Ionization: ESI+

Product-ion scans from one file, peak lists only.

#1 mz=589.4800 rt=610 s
65.4982 5
589.4800 100

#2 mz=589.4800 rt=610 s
589.4805 100

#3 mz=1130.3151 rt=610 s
149.0450 16
221.0846 18
225.0431 13
239.0951 13
281.0510 10
285.0091 6
295.1035 5
299.0619 19
300.0622 6
355.0701 30
356.0705 14
357.0681 12
359.0282 9
429.0886 21
430.0890 12
431.0868 11
563.4644 35
564.4677 6
589.4802 100
590.4838 20
1113.2893 6
1130.3164 98

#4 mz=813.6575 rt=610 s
319.2243 4
557.4177 2
613.4806 1
813.6573 100

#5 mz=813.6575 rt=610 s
90.4073 5
319.2247 3
813.6580 100

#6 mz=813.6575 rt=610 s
813.6583 100

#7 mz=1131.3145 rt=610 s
589.4800 100
590.4834 36
591.4865 7
1128.3158 18
1129.3165 20
1131.3146 14

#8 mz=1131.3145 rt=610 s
149.0448 11
221.0843 13
225.0428 11
239.0949 12
299.0616 15
300.0621 8
355.0698 22
356.0708 14
357.0682 11
429.0883 14
430.0890 14
431.0868 12
563.4636 12
564.4676 12
589.4796 33
590.4827 39
1131.3156 100

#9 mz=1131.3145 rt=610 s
149.0449 12
221.0845 12
299.0619 13
355.0701 20
356.0707 13
429.0885 14
430.0895 14
563.4647 30
564.4676 34
589.4802 93
590.4836 100
591.4865 13
1131.3156 78

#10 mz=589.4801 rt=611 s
589.4801 100

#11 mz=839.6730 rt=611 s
319.2246 3
557.4164 2
639.4968 1
839.6729 100

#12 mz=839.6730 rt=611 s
93.2979 5
839.6720 100

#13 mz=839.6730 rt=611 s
93.2980 5
839.6727 100

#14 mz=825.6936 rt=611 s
825.6972 100

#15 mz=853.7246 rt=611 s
94.8594 5
571.4697 2
853.7253 100

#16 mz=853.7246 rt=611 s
94.8594 5
853.7260 100

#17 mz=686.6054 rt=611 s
76.2718 17
686.6053 100

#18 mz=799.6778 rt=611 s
195.0029 15
799.6818 100

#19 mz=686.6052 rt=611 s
589.4801 100
590.4834 39
591.4865 8
592.4890 1
686.6052 4

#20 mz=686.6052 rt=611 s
686.1292 1
686.3207 2
686.4410 100
686.6032 15

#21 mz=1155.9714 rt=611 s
589.4804 100
590.4836 8

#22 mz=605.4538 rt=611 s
605.4543 100

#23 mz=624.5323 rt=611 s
624.5324 100

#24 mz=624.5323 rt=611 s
624.5327 100

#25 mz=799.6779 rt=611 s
799.6780 100

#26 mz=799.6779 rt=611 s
88.8542 5
195.0029 9
799.6861 100

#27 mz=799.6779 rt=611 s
799.6791 100

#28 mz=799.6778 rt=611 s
799.6782 100

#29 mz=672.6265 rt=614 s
672.6264 100

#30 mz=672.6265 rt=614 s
672.6271 100

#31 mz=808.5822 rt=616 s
749.5083 60
808.5818 100

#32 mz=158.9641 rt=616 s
90.9766 100
158.9641 41

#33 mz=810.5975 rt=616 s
630.4102 100
631.4136 32
632.4165 8
810.5977 6

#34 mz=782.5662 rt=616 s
723.4924 55
782.5660 100

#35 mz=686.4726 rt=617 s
164.0083 18
686.4672 100

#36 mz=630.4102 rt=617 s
164.0083 97
630.4085 100

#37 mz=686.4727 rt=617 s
120.9661 8
164.0084 15
643.4307 9
686.4642 100

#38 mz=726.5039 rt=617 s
726.5040 100

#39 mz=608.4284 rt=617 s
467.4091 100
608.4286 17

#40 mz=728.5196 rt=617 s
728.5196 100

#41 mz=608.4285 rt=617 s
467.4091 100
608.4301 19

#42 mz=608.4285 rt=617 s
467.4093 100
608.4304 19

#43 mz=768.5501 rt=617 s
768.5497 100

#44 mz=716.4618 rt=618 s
162.9559 8
575.5031 100
657.3886 21
716.4634 71

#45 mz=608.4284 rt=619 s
467.4092 100
608.4280 19

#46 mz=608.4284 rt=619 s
467.4092 100
608.4298 16

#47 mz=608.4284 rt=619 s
467.4091 100
608.4297 16

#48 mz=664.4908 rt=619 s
523.4716 100
664.4838 29

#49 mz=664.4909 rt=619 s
664.4909 100

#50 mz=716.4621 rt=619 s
716.4622 100

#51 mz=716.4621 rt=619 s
162.9556 6
575.5028 100
576.5072 7
657.3882 14

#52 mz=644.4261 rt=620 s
644.4261 100

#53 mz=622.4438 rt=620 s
184.0735 100
622.4442 68

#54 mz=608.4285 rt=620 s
467.4093 100
608.4280 21

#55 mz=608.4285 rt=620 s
467.4091 100
608.4284 19

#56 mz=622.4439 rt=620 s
622.4439 100

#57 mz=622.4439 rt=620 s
184.0734 100
622.4438 62

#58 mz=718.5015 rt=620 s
184.0733 100
718.5010 94

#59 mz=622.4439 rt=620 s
184.0734 100
622.4440 67

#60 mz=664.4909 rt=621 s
523.4718 100
664.4854 28
